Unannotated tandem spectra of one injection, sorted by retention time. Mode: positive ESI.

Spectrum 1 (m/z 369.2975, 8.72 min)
87.1008|12
93.0765|14
95.0912|13
107.0926|14
109.1116|11
119.0948|12
137.1430|12
144.1722|16
159.1212|11
165.1651|13
175.1463|12
324.3272|70
325.3320|22
369.2966|100

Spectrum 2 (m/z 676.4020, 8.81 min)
87.0537|13
121.1044|13
194.1176|13
203.1065|14
260.1644|38
270.1493|15
290.1668|15
306.1741|38
311.2622|25
321.2375|14
415.2248|16
616.3843|28
617.3872|20
676.4041|100

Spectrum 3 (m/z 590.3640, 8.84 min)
189.1297|12
207.1452|13
216.1422|11
218.1527|12
234.1511|16
235.1549|12
262.1438|25
280.1548|26
418.2189|18
478.2421|16
530.3420|38
531.3430|14
588.3549|11
590.3651|100

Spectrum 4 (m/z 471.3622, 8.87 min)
121.1096|11
139.0819|11
157.0693|11
176.1082|10
194.9824|12
201.1309|12
244.1807|17
251.0558|9
346.3165|11
357.8603|11
373.0715|15
387.0217|12
469.1900|12
471.3611|100

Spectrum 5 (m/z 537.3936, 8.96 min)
113.0712|10
183.8334|9
251.0520|9
253.2849|11
282.3199|9
283.2593|16
357.0680|10
369.2135|9
425.2084|8
476.3076|8
477.3192|11
478.3767|9
535.3166|9
537.3932|100

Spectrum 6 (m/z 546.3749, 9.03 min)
195.0963|14
225.0790|24
235.1371|13
258.1547|13
265.0667|15
276.1567|42
336.1783|13
377.1922|14
434.2513|32
435.2639|21
489.3167|16
543.3918|21
544.4146|20
546.3744|100

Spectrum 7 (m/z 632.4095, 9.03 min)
181.0917|11
290.1452|9
349.1598|10
460.2666|28
463.2278|13
502.3091|11
520.2850|17
572.3931|12
575.3698|9
576.3855|20
629.4065|13
630.3652|11
630.4112|17
632.4144|100

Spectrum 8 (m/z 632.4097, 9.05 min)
216.1391|9
251.0928|11
270.1066|12
308.1490|11
460.2697|19
463.2379|8
506.2661|9
520.2907|18
572.3885|29
573.3922|12
576.3969|9
629.4066|11
630.3925|19
632.4109|100

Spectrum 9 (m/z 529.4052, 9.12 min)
107.0599|10
143.0221|13
191.1272|9
224.1018|8
235.2746|9
297.1351|8
327.1719|8
345.3966|7
361.2230|8
468.2010|9
470.2980|8
504.3540|7
527.3060|9
529.4067|100

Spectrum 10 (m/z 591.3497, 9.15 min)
181.0971|17
190.1280|19
197.1173|17
235.1338|34
263.1337|18
281.1371|20
286.1469|25
299.1479|20
350.1552|33
419.2049|22
480.0776|17
480.2911|25
531.3212|31
591.3466|100

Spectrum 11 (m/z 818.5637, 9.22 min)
120.9717|12
164.0129|19
184.0759|100
673.5210|31
674.5161|26
677.5519|14
678.5474|20
759.4840|12
760.5009|14
771.4872|14
772.5016|22
814.5281|24
815.5438|22
818.5591|15

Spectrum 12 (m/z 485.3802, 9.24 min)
114.0965|14
115.0837|14
138.9673|7
246.2636|10
255.9173|9
263.1190|8
272.0510|10
276.0921|13
283.0317|13
301.2542|8
312.3151|9
377.7130|7
483.3763|18
485.3810|100

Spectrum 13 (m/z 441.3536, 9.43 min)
95.0913|10
113.1028|12
121.0681|10
125.0291|12
249.1478|9
321.2516|10
328.1906|15
341.1975|13
360.1731|9
381.3257|8
411.2524|17
415.1679|11
439.4587|12
441.3550|100

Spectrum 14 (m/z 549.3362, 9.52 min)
139.0021|28
139.0813|100
140.0845|32
161.0677|26
167.0723|28
168.0754|37
183.0663|32
185.0844|55
186.1086|27
379.2029|37
437.2105|53
439.2331|46
491.3334|69
549.3361|79

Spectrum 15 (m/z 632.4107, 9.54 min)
138.0709|17
209.0848|25
216.0953|19
260.1346|18
264.1685|17
306.1481|17
308.1468|21
460.2646|17
547.1664|17
572.3946|17
573.3929|17
629.5659|19
630.3965|22
632.4096|100

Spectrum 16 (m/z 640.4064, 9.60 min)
102.0784|15
121.1229|15
179.1285|15
203.1303|25
211.1004|36
212.1024|15
267.0828|16
311.2936|18
315.2799|19
607.2169|18
637.3903|100
637.4675|19
638.3920|74
640.4058|25

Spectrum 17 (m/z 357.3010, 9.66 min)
95.0913|14
101.0707|15
111.1203|13
113.0647|16
151.1548|14
166.1605|14
184.0768|100
190.0923|13
223.1355|14
224.1700|14
264.2684|94
265.1702|14
265.2744|13
284.3007|13

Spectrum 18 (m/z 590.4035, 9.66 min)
89.0670|11
108.0492|10
123.1415|11
135.1023|11
182.1096|10
265.2738|10
274.0873|10
278.2263|11
311.2912|12
366.1317|11
474.8175|10
478.2805|46
544.6732|13
590.3995|100

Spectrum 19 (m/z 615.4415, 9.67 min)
165.0555|13
183.0739|10
203.1262|11
227.2009|9
270.1426|12
281.1451|10
284.1504|11
331.1638|11
495.3542|11
612.3952|11
613.3478|11
613.4041|10
613.4976|11
615.4453|100

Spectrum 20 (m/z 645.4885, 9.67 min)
207.1396|38
216.1522|23
217.1280|23
221.0116|25
234.1528|70
259.1101|22
280.1532|64
283.1164|29
365.1966|23
474.2883|40
500.2906|25
534.3107|51
586.4032|57
645.4918|100

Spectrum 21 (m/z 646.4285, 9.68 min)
177.0942|11
216.1100|16
223.0977|20
234.1504|18
262.1416|11
280.1583|13
283.1189|15
285.1324|11
341.2982|14
474.2790|19
586.4010|25
589.3701|11
644.4107|18
646.4266|100

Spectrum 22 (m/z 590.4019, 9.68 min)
95.0913|10
177.1030|10
179.0432|13
262.9318|12
264.2809|12
265.1703|16
311.3050|9
327.3406|15
423.2345|11
478.2799|23
482.1617|11
587.5515|17
588.6295|10
590.3994|100

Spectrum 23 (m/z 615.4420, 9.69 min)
177.1307|12
185.0831|10
210.0900|13
264.1646|11
270.1329|10
288.1847|12
294.2071|10
379.2363|12
455.2754|9
479.2373|10
563.1620|10
568.4341|14
613.3402|9
615.4418|100

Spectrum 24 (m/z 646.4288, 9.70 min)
234.1518|15
235.1594|7
262.1451|7
280.1535|18
281.1586|6
298.1666|5
341.2996|6
474.2824|9
534.3054|9
586.4039|23
587.4053|11
644.4181|6
644.4612|5
646.4288|100

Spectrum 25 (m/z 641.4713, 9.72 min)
207.1405|21
223.0945|20
234.1541|23
236.2174|14
262.1469|26
278.1401|25
280.1543|100
296.1487|15
304.2214|12
336.2002|13
477.3178|20
532.3018|15
584.4003|14
639.4293|12

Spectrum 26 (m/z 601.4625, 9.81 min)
128.0622|6
227.0663|9
235.1373|10
263.1770|6
283.1821|8
403.2417|5
503.3279|6
529.9337|8
567.3686|6
572.2513|6
583.4088|5
594.1844|8
596.4348|10
601.4645|100

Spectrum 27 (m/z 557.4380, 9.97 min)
98.1033|8
113.0308|11
177.1145|5
189.0575|7
205.1908|6
209.1073|6
213.0841|7
317.1314|9
327.2034|5
335.2418|5
440.3377|5
443.2750|5
466.0602|5
557.4332|100

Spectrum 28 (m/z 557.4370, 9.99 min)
208.1572|9
237.1347|11
250.0050|8
254.8433|8
257.8412|11
267.1841|8
334.2166|9
348.3652|9
388.2428|11
447.3066|8
515.3212|9
555.4330|8
555.8454|8
557.4384|100

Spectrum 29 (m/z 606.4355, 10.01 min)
217.1240|28
235.1335|23
258.1507|58
276.1606|100
304.1560|25
322.1633|35
323.1639|36
336.1807|51
364.1786|24
382.1779|37
494.3133|23
603.4241|22
604.4081|24
606.4360|58

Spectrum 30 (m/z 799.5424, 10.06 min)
146.9854|13
164.0140|16
184.0754|100
185.0798|14
385.2719|17
487.2140|20
654.5515|16
655.5823|15
739.4660|30
755.5054|30
756.4889|22
782.5562|17
796.5281|16
799.5486|39

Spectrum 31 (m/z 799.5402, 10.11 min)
120.9711|28
162.9611|30
164.0116|29
184.0771|100
185.0810|20
186.0782|19
635.5355|17
654.5500|17
658.5158|17
755.4969|72
756.5067|50
757.4984|22
760.5786|26
799.5469|39

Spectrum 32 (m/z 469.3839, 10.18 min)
118.1013|8
187.9172|4
213.1136|7
231.2126|7
250.1247|9
271.9951|12
298.7098|6
383.1369|5
428.3126|5
461.0964|4
466.5204|5
467.3581|5
467.5386|7
469.3846|100

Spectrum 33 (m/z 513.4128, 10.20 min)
116.0627|1
134.0950|1
170.0604|1
217.0731|1
285.3344|1
306.0210|1
433.6661|1
459.2043|1
479.2692|1
511.3229|1
511.3841|1
511.4381|1
511.4965|1
513.4124|100

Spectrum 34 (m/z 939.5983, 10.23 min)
117.0950|9
136.1770|9
236.0840|9
267.1203|8
360.2500|9
520.2877|17
528.2969|10
529.3087|8
564.2324|10
639.3050|10
641.4251|9
677.3552|8
694.3659|9
939.6022|100

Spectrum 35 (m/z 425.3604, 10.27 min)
109.1058|3
135.1097|3
147.1210|2
158.9464|3
161.1341|3
163.1590|3
185.0188|3
211.1513|2
295.2097|3
321.2811|2
322.1368|2
331.0022|2
423.1376|2
425.3606|100

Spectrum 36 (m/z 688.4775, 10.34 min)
74.0401|17
157.1270|27
188.0700|22
203.1322|15
252.1063|16
269.2127|15
308.1566|23
308.2606|15
549.4847|17
628.4501|18
632.6912|15
685.4308|21
686.4555|48
688.4750|100

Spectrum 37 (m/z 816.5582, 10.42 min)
158.9233|13
184.0755|100
185.0777|29
186.0783|18
186.1265|22
214.1536|13
367.1100|12
760.5767|31
761.5865|23
812.6151|40
813.5135|16
813.6017|37
813.6755|16
814.6151|13

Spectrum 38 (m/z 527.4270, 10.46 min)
91.0610|14
168.0959|9
175.1499|11
361.2802|10
385.2745|18
399.2209|10
472.4653|10
494.2677|10
511.8200|11
522.3748|9
524.5924|9
525.3047|11
525.4231|10
527.4318|100

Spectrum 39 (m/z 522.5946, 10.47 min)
133.0956|11
177.1153|11
191.1082|12
296.1632|15
298.3635|11
307.2496|11
341.1653|12
381.3322|15
460.3890|11
481.2947|12
518.5699|11
519.3533|12
520.5273|11
522.6000|100

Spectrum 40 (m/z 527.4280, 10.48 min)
129.0719|11
155.0903|8
161.1336|8
171.1400|9
252.2007|6
305.0612|9
367.2129|10
386.2755|8
389.3092|7
508.7071|11
522.3918|6
525.2733|9
525.4130|7
527.4266|100

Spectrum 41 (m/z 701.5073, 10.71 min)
90.8676|20
121.1056|12
177.1179|14
184.0817|21
236.1294|17
311.2482|12
312.2945|13
369.1551|14
375.1853|17
505.3019|15
562.5125|13
698.4534|13
699.4624|19
701.5062|100

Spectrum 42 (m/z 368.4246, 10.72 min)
83.0789|12
86.1042|30
125.0034|29
166.1609|19
184.0731|34
184.1706|13
259.9850|11
264.2740|12
265.3069|11
266.2856|13
306.6714|12
324.3259|28
350.3391|14
368.4266|100

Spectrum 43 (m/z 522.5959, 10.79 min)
120.9764|10
125.0680|22
205.0432|15
227.2101|11
260.1673|9
300.8644|11
325.9792|14
331.2112|10
333.2039|10
353.1197|10
381.3252|12
510.7628|9
520.5762|9
522.5933|100

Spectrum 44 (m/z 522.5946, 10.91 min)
97.1077|10
101.0665|19
111.0844|10
176.0974|11
240.1960|14
258.2176|11
292.2273|11
298.3553|10
362.4129|11
381.3210|21
384.3158|13
473.3925|13
479.2406|13
522.5922|100

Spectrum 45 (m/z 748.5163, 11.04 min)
177.1285|13
184.0748|38
290.2843|15
361.2729|100
362.2494|15
364.2603|30
389.3051|58
390.2822|28
603.5336|23
604.5361|15
609.5203|73
611.5438|23
746.5054|26
748.5149|28

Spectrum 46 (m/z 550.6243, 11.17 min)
89.0667|8
184.1669|6
200.1056|6
249.2600|6
279.1978|7
313.1786|27
337.1073|6
355.1929|7
402.6775|5
487.3153|8
547.3190|7
548.3427|6
549.1063|6
550.6252|100

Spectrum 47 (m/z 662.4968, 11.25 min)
128.0873|10
175.1343|12
203.1326|9
229.1595|16
355.3355|12
404.1935|9
420.3096|12
421.3650|13
449.2782|12
495.2587|9
550.3727|27
659.6135|9
660.4612|9
662.4958|100

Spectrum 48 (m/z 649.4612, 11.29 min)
167.0770|8
213.0767|14
226.1315|8
293.1822|9
322.1579|10
350.1209|9
369.0150|9
406.2214|8
417.3681|9
503.1067|9
535.3222|11
537.3270|20
647.4410|56
649.4609|100

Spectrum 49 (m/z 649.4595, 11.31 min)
139.0765|12
193.0463|14
211.0573|21
213.0791|33
366.1911|12
423.1958|15
475.2980|14
535.3077|14
537.3315|27
538.3542|21
589.4318|14
646.4214|12
647.4427|56
649.4612|100

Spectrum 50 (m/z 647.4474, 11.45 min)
133.0889|12
167.2005|14
195.0721|11
207.1355|11
211.0616|37
221.1632|14
475.2955|20
476.3063|12
515.0187|14
535.3259|22
536.3309|13
590.5363|11
644.6186|12
647.4503|100

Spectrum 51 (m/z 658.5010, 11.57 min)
200.1202|13
225.0755|15
232.1624|11
377.2046|10
432.2624|13
544.3546|18
546.3764|13
547.3694|13
549.3300|14
588.5319|44
589.5330|13
601.4485|15
656.4815|72
658.5007|100

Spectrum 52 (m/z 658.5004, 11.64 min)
118.0972|5
163.0776|5
177.1126|5
208.0775|5
424.0415|5
434.2436|11
544.3646|5
545.3773|6
546.3751|30
547.3798|9
588.5363|8
656.4915|9
656.9351|5
658.5026|100

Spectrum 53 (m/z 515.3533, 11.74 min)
209.1086|11
226.8935|12
283.6886|9
375.1996|12
388.9971|13
397.9160|12
411.2663|10
427.2659|14
453.2776|9
469.3037|11
487.0869|10
513.4336|13
513.5043|9
515.3547|100

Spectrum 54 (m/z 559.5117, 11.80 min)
278.1329|13
355.1873|10
367.1967|13
432.3236|11
446.2554|11
475.3407|9
481.0046|9
511.2600|10
511.4325|14
513.4603|10
515.3145|14
517.3459|14
557.3572|12
559.5130|100

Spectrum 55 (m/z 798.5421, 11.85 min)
120.0970|17
162.9581|22
164.0123|54
184.0741|20
307.3034|24
445.2603|16
480.8101|22
487.2300|17
657.5181|21
658.5249|18
755.4956|53
756.5025|50
757.5303|22
798.5422|100

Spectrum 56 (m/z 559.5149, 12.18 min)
133.0932|16
163.1029|13
167.0768|12
183.0715|17
215.9905|18
222.0919|12
263.0644|12
333.1462|13
393.1038|17
457.2787|13
462.9385|15
515.4327|12
557.4346|20
559.5157|100

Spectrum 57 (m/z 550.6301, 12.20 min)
93.0770|12
119.0974|10
120.9746|10
167.1595|9
171.1458|11
264.2658|13
300.3485|9
353.1284|10
385.2853|15
405.3336|10
547.3744|10
547.4070|10
548.4260|10
550.6243|100

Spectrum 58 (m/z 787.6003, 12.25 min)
146.9857|25
164.0135|22
184.0762|100
185.0783|18
186.0783|13
341.3015|12
600.5053|13
627.5279|12
649.5187|20
724.4961|15
725.4858|11
747.4921|36
783.5716|19
784.5744|15

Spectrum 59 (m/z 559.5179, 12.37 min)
87.0515|17
97.9271|18
241.1080|18
272.2823|19
303.2675|20
333.2097|14
401.3346|15
418.2508|16
461.2788|18
508.4282|15
515.3768|16
557.4269|24
557.4772|19
559.5216|100

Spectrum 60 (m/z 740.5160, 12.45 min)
127.0070|14
164.0136|38
184.0747|100
185.0858|14
186.0804|25
203.1459|15
467.3101|16
474.2844|14
577.5093|21
603.5255|25
662.4776|15
697.4920|18
736.5325|20
736.5513|17

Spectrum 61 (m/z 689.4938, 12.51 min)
133.0951|11
150.1301|14
311.2966|12
350.1110|8
418.4181|10
465.2411|10
551.4940|18
577.3719|9
578.3724|20
579.3719|9
588.2720|12
672.5232|10
686.4232|9
689.4954|100

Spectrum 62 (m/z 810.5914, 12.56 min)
146.9877|30
164.0113|21
184.0752|100
184.1095|18
237.2719|18
261.1708|23
603.5313|28
651.5248|23
673.5073|31
691.5192|24
749.4998|23
750.5170|19
771.4864|30
808.5748|19

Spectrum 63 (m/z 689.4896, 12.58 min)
133.0899|14
170.0562|14
283.2505|13
308.3036|13
309.1978|14
311.3043|17
350.2618|13
370.1992|13
465.2346|13
518.3075|13
532.3904|15
577.3719|18
578.0923|17
689.4888|100

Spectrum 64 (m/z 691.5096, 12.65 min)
95.0952|13
131.0372|22
140.0754|12
197.0752|12
287.3048|15
291.2740|14
309.3187|13
371.2389|16
523.3328|13
551.5007|11
579.3760|12
685.6247|15
689.4969|52
691.5100|100

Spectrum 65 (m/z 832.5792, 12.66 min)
95.0947|13
131.0918|24
173.0226|13
173.1351|14
266.2592|13
280.1629|15
311.2901|12
343.3233|17
516.2448|13
523.9833|13
649.5162|18
651.5297|100
652.5368|42
832.5801|19

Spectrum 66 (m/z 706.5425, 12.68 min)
124.9461|11
183.1390|10
184.0769|100
185.0863|11
198.1909|10
209.1255|10
265.1581|11
334.2505|13
363.1720|10
551.3293|15
591.3883|13
607.4045|11
704.5032|11
706.5442|10

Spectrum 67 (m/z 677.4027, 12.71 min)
136.0782|11
170.0510|11
197.0766|10
219.1788|11
257.1189|9
264.9485|9
369.1824|12
391.2544|12
421.2057|10
639.6352|9
640.9078|12
654.6437|10
675.4483|15
677.3985|100

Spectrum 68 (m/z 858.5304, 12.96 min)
100.0924|8
157.1280|12
208.0015|100
226.0095|8
235.1535|9
257.0133|9
495.8300|7
651.5339|9
652.5334|10
673.5104|23
674.5187|16
771.4944|8
772.4982|16
858.5268|25

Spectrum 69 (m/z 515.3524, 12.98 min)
108.0947|11
229.2309|9
242.2867|13
256.2607|12
282.1726|8
309.8081|10
326.8193|9
376.2884|8
411.2685|11
469.3669|9
471.1817|11
513.3669|9
513.4122|10
515.3488|100

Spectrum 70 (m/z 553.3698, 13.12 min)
112.0972|13
117.9678|18
164.0694|12
213.2247|12
259.1305|13
279.1568|13
284.1722|15
389.3344|13
429.2981|13
543.8595|14
550.6268|100
551.3208|14
551.3596|26
551.6347|61

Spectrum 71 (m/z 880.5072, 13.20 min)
88.0590|8
184.0814|14
283.0151|10
305.9819|16
509.2044|10
651.5262|12
715.1259|9
757.5419|10
793.4739|52
794.4837|26
795.4844|16
812.5164|10
813.5224|9
880.5092|100

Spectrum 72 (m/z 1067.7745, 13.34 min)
183.1281|6
378.7998|6
472.0590|7
552.7627|7
553.3676|100
553.6557|6
554.1937|6
554.3708|33
555.3711|15
734.5626|6
760.5919|6
761.6312|6
832.5611|6
1006.3864|6

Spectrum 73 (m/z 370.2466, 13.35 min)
81.0820|13
111.1249|14
121.0860|14
124.0942|100
125.0128|15
125.0939|13
230.1355|12
268.2596|12
269.2654|20
313.1737|22
324.3257|45
325.3335|18
353.1356|12
368.4248|20

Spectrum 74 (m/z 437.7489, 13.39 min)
93.0795|55
115.0689|51
136.9362|60
154.9469|59
158.9937|85
163.0176|69
195.0744|74
199.0125|54
314.2857|50
329.1851|71
349.1877|62
367.1934|100
419.2517|60
420.2591|50

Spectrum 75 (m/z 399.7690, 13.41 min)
86.1050|35
163.0163|32
214.9281|16
239.2394|21
295.1944|41
313.2016|38
321.2108|44
331.2156|55
332.2207|18
339.2215|100
340.2278|24
357.2299|48
357.8380|17
358.2238|19

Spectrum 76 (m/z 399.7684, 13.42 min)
86.1169|18
163.0181|27
211.9081|16
295.1920|15
296.2944|18
297.2960|19
313.2075|37
321.2134|47
331.2217|32
332.2132|18
339.2195|100
340.2221|33
357.2299|24
380.8873|16

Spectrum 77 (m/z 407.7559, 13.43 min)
125.0102|26
163.0159|32
295.1916|24
299.1290|18
313.2055|38
314.1690|17
314.2101|28
331.2139|100
332.2155|17
337.1847|20
347.1917|16
355.1917|29
367.1941|40
385.2720|23

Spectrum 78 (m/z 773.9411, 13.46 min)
204.0903|50
274.0914|29
292.1030|16
366.1413|24
367.1453|16
385.2727|100
386.2771|52
392.2896|38
393.2968|18
508.2859|17
548.5321|15
628.5358|17
629.5421|30
771.6768|15

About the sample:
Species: Mus musculus
Mass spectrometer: maXis
Sex: female
Method: extraction methanol-water (1:1); C18 positive ESI
Genotype: specific pathogen free
Health: healthy
Extract: methanol-water (1:1)
Study: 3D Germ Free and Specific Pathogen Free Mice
